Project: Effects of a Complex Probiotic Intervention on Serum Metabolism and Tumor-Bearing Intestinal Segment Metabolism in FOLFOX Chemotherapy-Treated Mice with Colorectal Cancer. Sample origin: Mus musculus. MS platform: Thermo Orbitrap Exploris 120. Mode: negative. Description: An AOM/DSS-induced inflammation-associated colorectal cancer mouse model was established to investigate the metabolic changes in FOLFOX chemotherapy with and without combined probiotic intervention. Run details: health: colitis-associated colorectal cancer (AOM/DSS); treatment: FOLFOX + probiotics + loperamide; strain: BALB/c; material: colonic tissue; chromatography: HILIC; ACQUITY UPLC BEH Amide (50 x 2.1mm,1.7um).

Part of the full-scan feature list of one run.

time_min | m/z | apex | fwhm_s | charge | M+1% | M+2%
1.57 | 276.071 | 3.0e5 | 24 | - | - | -
1.57 | 224.048 | 2.7e5 | 13 | - | - | -
1.57 | 429.193 | 2.3e5 | 5 | - | - | -
1.57 | 197.942 | 2.2e5 | 5 | - | - | -
1.57 | 524.317 | 2.1e5 | 7 | - | - | -
1.57 | 435.208 | 1.8e5 | 3 | - | - | -
1.57 | 213.916 | 1.1e5 | 3 | - | - | -
1.58 | 334.085 | 1.2e6 | 4 | 1 | 16 | -
1.58 | 467.299 | 8.6e5 | 7 | 1 | 30 | -
1.58 | 180.027 | 6.8e5 | 21 | - | - | -
1.58 | 443.255 | 4.9e5 | 7 | 1 | 27 | 29
1.58 | 256.012 | 3.0e5 | 17 | - | - | -
1.58 | 458.347 | 3.0e5 | 6 | - | - | -
1.58 | 412.178 | 2.6e5 | 5 | - | - | -
1.58 | 816.574 | 2.5e5 | 27 | - | - | -
1.58 | 184.097 | 2.3e5 | 8 | - | - | -
1.58 | 84.009 | 1.9e5 | 40 | - | - | -
1.58 | 325.128 | 1.6e5 | 3 | - | - | -
1.58 | 503.266 | 1.2e5 | 5 | - | - | -
1.59 | 98.028 | 6.0e5 | 25 | - | - | -
1.59 | 407.278 | 5.5e5 | 7 | 1 | 28 | -
1.59 | 178.050 | 3.4e5 | 4 | - | - | -
1.59 | 243.027 | 2.1e5 | 8 | - | - | -
1.59 | 139.092 | 1.9e5 | 3 | - | - | -
1.59 | 202.053 | 1.9e5 | 5 | - | - | -
1.59 | 843.610 | 1.8e5 | 5 | - | - | -
1.59 | 910.699 | 1.2e5 | 5 | - | - | -
1.59 | 235.011 | 1.2e5 | 11 | - | - | -
1.60 | 847.639 | 8.5e5 | 8 | 1 | 50 | 37
1.60 | 182.075 | 8.3e5 | 4 | - | - | -
1.60 | 223.075 | 8.2e5 | 5 | - | - | -
1.60 | 872.647 | 8.2e5 | 7 | 1 | 55 | -
1.60 | 871.688 | 7.9e5 | 7 | 1 | 40 | -
1.60 | 874.661 | 6.9e5 | 8 | 1 | 46 | 15
1.60 | 241.040 | 5.3e5 | 4 | - | - | -
1.60 | 240.035 | 4.3e5 | 28 | - | - | -
1.60 | 219.058 | 4.3e5 | 4 | - | - | -
1.60 | 268.059 | 3.8e5 | 4 | - | - | -
1.60 | 188.092 | 3.7e5 | 5 | - | - | -
1.60 | 375.108 | 3.2e5 | 4 | - | - | -
1.60 | 265.084 | 3.2e5 | 4 | - | - | -
1.60 | 257.014 | 2.6e5 | 4 | - | - | -
1.60 | 180.033 | 2.5e5 | 3 | - | - | -
1.60 | 304.095 | 2.3e5 | 4 | - | - | -
1.60 | 284.033 | 2.2e5 | 4 | - | - | -
1.60 | 131.034 | 2.1e5 | 23 | - | - | -
1.60 | 357.097 | 2.0e5 | 3 | - | - | -
1.60 | 374.124 | 1.7e5 | 3 | - | - | -
1.60 | 870.628 | 1.7e5 | 7 | 1 | 67 | -
1.60 | 263.076 | 1.6e5 | 13 | - | - | -
1.60 | 153.868 | 1.6e5 | 30 | - | - | -
1.60 | 277.050 | 1.5e5 | 21 | - | - | -
1.61 | 869.672 | 1.1e6 | 7 | 1 | 54 | -
1.61 | 845.627 | 1.0e6 | 7 | 1 | 69 | -
1.61 | 176.038 | 4.0e5 | 5 | - | - | -
1.61 | 247.054 | 3.5e5 | 11 | - | - | -
1.61 | 406.196 | 2.5e5 | 6 | - | - | -
1.61 | 295.608 | 2.4e5 | 5 | - | - | -
1.61 | 867.657 | 2.3e5 | 6 | 1 | 60 | -
1.61 | 405.187 | 2.1e5 | 3 | - | - | -
1.61 | 310.114 | 2.1e5 | 4 | - | - | -
1.61 | 843.657 | 2.0e5 | 6 | - | - | -
1.61 | 243.037 | 1.6e5 | 4 | - | - | -
1.61 | 908.683 | 1.3e5 | 7 | - | - | -
1.61 | 138.017 | 1.2e5 | 24 | - | - | -
1.63 | 739.550 | 6.2e5 | 5 | 1 | 37 | 37
1.63 | 172.097 | 4.4e5 | 5 | - | - | -
1.63 | 844.611 | 4.0e5 | 7 | - | - | -
1.63 | 469.192 | 2.1e5 | 5 | - | - | -
1.63 | 442.173 | 2.0e5 | 5 | - | - | -
1.64 | 333.111 | 9.9e5 | 5 | 1 | 12 | -
1.64 | 818.593 | 6.1e5 | 11 | 1 | 51 | 28
1.64 | 354.038 | 6.1e5 | 11 | 1 | 19 | -
1.64 | 162.939 | 5.8e5 | 20 | - | - | -
1.64 | 273.006 | 5.6e5 | 5 | - | - | -
1.64 | 396.106 | 4.8e5 | 5 | - | - | -
1.64 | 98.029 | 4.6e5 | 3 | - | - | -
1.64 | 764.597 | 3.7e5 | 6 | - | - | -
1.64 | 283.190 | 3.5e5 | 7 | - | - | -
1.64 | 841.642 | 2.6e5 | 6 | 1 | 56 | -
1.64 | 429.295 | 2.3e5 | 3 | - | - | -
1.64 | 817.591 | 2.3e5 | 7 | - | - | -
1.64 | 324.122 | 1.9e5 | 3 | - | - | -
1.64 | 227.201 | 1.7e5 | 40 | - | - | -
1.64 | 294.048 | 1.3e5 | 8 | - | - | -
1.64 | 291.043 | 1.3e5 | 11 | - | - | -
1.64 | 215.032 | 1.2e5 | 9 | - | - | -
1.65 | 213.066 | 8.0e5 | 11 | 1 | 15 | -
1.65 | 199.037 | 7.0e5 | 3 | - | - | -
1.65 | 117.055 | 5.0e5 | 5 | - | - | -
1.65 | 208.061 | 3.9e5 | 5 | - | - | -
1.65 | 815.625 | 3.9e5 | 5 | 1 | 53 | -
1.65 | 528.298 | 2.5e5 | 4 | - | - | -
1.65 | 201.033 | 1.8e5 | 4 | - | - | -
1.65 | 163.061 | 1.6e5 | 5 | - | - | -
1.65 | 597.302 | 1.2e5 | 16 | - | - | -
1.65 | 195.932 | 1.2e5 | 3 | - | - | -
1.66 | 223.081 | 1.2e6 | 4 | - | - | -
1.66 | 94.980 | 5.3e5 | 33 | - | - | -
1.66 | 285.206 | 4.1e5 | 7 | - | - | -
1.66 | 579.170 | 4.0e5 | 5 | - | - | -
1.66 | 296.099 | 3.9e5 | 7 | - | - | -
1.66 | 615.146 | 3.8e5 | 4 | - | - | -
1.66 | 192.958 | 2.3e5 | 27 | - | - | -
1.66 | 642.165 | 2.0e5 | 3 | - | - | -
1.66 | 279.083 | 1.2e5 | 3 | - | - | -
1.66 | 195.810 | 1.2e5 | 19 | - | - | -
1.66 | 178.978 | 1.2e5 | 16 | - | - | -
1.67 | 792.583 | 1.3e6 | 5 | 1 | 49 | 14
1.67 | 790.569 | 8.4e5 | 5 | 1 | 67 | -
1.67 | 293.064 | 4.5e5 | 4 | - | - | -
1.67 | 588.359 | 2.8e5 | 3 | - | - | -
1.67 | 228.027 | 2.5e5 | 27 | - | - | -
1.67 | 320.083 | 2.4e5 | 5 | - | - | -
1.67 | 561.340 | 2.3e5 | 3 | - | - | -
1.67 | 97.040 | 2.2e5 | 30 | - | - | -
1.67 | 525.364 | 2.1e5 | 3 | - | - | -
1.67 | 213.087 | 1.9e5 | 40 | - | - | -
1.67 | 828.620 | 1.8e5 | 4 | - | - | -
1.67 | 197.807 | 1.6e5 | 24 | - | - | -
1.67 | 441.239 | 1.5e5 | 4 | - | - | -
1.67 | 435.208 | 1.5e5 | 4 | - | - | -
1.67 | 452.103 | 1.4e5 | 3 | - | - | -
1.67 | 268.129 | 1.4e5 | 13 | - | - | -
1.67 | 130.022 | 1.2e5 | 13 | - | - | -
1.67 | 380.027 | 1.1e5 | 3 | - | - | -
1.68 | 107.050 | 9.6e5 | 4 | - | - | -
1.68 | 84.620 | 4.9e5 | 2 | - | - | -
1.68 | 102.019 | 4.9e5 | 34 | - | - | -
1.68 | 865.505 | 3.8e5 | 7 | - | - | -
1.68 | 257.088 | 3.0e5 | 4 | - | - | -
1.68 | 233.042 | 2.7e5 | 4 | - | - | -
1.68 | 295.061 | 2.7e5 | 17 | - | - | -
1.68 | 275.031 | 2.6e5 | 4 | - | - | -
1.68 | 248.012 | 2.3e5 | 3 | - | - | -
1.68 | 112.015 | 1.9e5 | 34 | - | - | -
1.68 | 249.016 | 1.7e5 | 3 | - | - | -
1.68 | 869.610 | 1.6e5 | 19 | - | - | -
1.68 | 325.067 | 1.5e5 | 7 | - | - | -
1.68 | 291.004 | 1.3e5 | 3 | - | - | -
1.69 | 142.025 | 5.0e5 | 49 | - | - | -
1.69 | 382.080 | 5.0e5 | 4 | - | - | -
1.69 | 253.049 | 4.9e5 | 5 | - | - | -
1.69 | 849.530 | 4.7e5 | 7 | 1 | 42 | -
1.69 | 327.133 | 3.9e5 | 4 | - | - | -
1.69 | 142.050 | 3.8e5 | 5 | - | - | -
1.69 | 148.043 | 3.4e5 | 3 | - | - | -
1.69 | 775.594 | 3.0e5 | 5 | 1 | 51 | -
1.69 | 235.973 | 2.7e5 | 20 | - | - | -
1.69 | 381.096 | 2.2e5 | 3 | - | - | -
1.69 | 364.069 | 2.1e5 | 3 | - | - | -
1.69 | 811.466 | 1.9e5 | 5 | - | - | -
1.69 | 813.465 | 1.9e5 | 5 | - | - | -
1.69 | 226.030 | 1.9e5 | 3 | - | - | -
1.69 | 187.097 | 1.8e5 | 5 | - | - | -
1.69 | 272.056 | 1.8e5 | 3 | - | - | -
1.69 | 161.035 | 1.5e5 | 27 | - | - | -
1.69 | 158.082 | 1.4e5 | 3 | - | - | -
1.69 | 831.621 | 1.2e5 | 3 | - | - | -
1.70 | 853.605 | 9.6e5 | 4 | 1 | 51 | -
1.70 | 453.153 | 6.4e5 | 4 | - | - | -
1.70 | 405.263 | 5.3e5 | 7 | 1 | 41 | -
1.70 | 822.511 | 4.6e5 | 7 | 1 | 51 | 47
1.70 | 214.107 | 4.5e5 | 24 | - | - | -
1.70 | 155.020 | 4.2e5 | 33 | - | - | -
1.70 | 838.484 | 4.1e5 | 5 | 1 | 53 | 43
1.70 | 81.949 | 4.1e5 | 5 | - | - | -
1.70 | 892.619 | 4.0e5 | 3 | - | - | -
1.70 | 795.493 | 3.2e5 | 5 | 1 | 34 | 65
1.70 | 390.194 | 3.1e5 | 6 | - | - | -
1.70 | 778.569 | 2.0e5 | 5 | - | - | -
1.70 | 87.045 | 1.2e5 | 10 | - | - | -
1.70 | 826.605 | 1.2e5 | 4 | - | - | -
1.70 | 497.286 | 1.1e5 | 11 | - | - | -
1.70 | 929.562 | 1.1e5 | 3 | - | - | -
1.70 | 351.083 | 1.1e5 | 8 | - | - | -
1.71 | 288.618 | 1.4e6 | 4 | 2 | 28 | -
1.71 | 115.039 | 1.1e6 | 7 | - | - | -
1.71 | 735.518 | 8.5e5 | 6 | 1 | 57 | -
1.71 | 805.599 | 8.4e5 | 5 | 1 | 39 | 60
1.71 | 859.554 | 4.9e5 | 5 | 1 | 48 | -
1.71 | 687.544 | 4.4e5 | 5 | 1 | 46 | -
1.71 | 84.951 | 4.1e5 | 5 | - | - | -
1.71 | 837.594 | 2.1e5 | 5 | 1 | 44 | -
1.71 | 891.570 | 2.1e5 | 4 | - | - | -
1.71 | 866.510 | 2.0e5 | 5 | - | - | -
1.71 | 347.108 | 1.9e5 | 15 | - | - | -
1.71 | 578.243 | 1.8e5 | 5 | - | - | -
1.71 | 82.060 | 1.7e5 | 4 | - | - | -
1.71 | 72.009 | 1.6e5 | 31 | - | - | -
1.71 | 639.901 | 1.6e5 | 3 | - | - | -
1.71 | 862.529 | 1.4e5 | 4 | - | - | -
1.71 | 149.045 | 1.4e5 | 32 | - | - | -
1.71 | 194.056 | 1.3e5 | 25 | - | - | -
1.71 | 124.040 | 1.2e5 | 8 | - | - | -
1.71 | 152.071 | 1.2e5 | 5 | - | - | -
1.71 | 85.062 | 1.2e5 | 3 | - | - | -
1.71 | 841.572 | 1.2e5 | 7 | - | - | -
1.71 | 298.051 | 1.2e5 | 7 | - | - | -
1.71 | 1000.634 | 1.2e5 | 3 | - | - | -
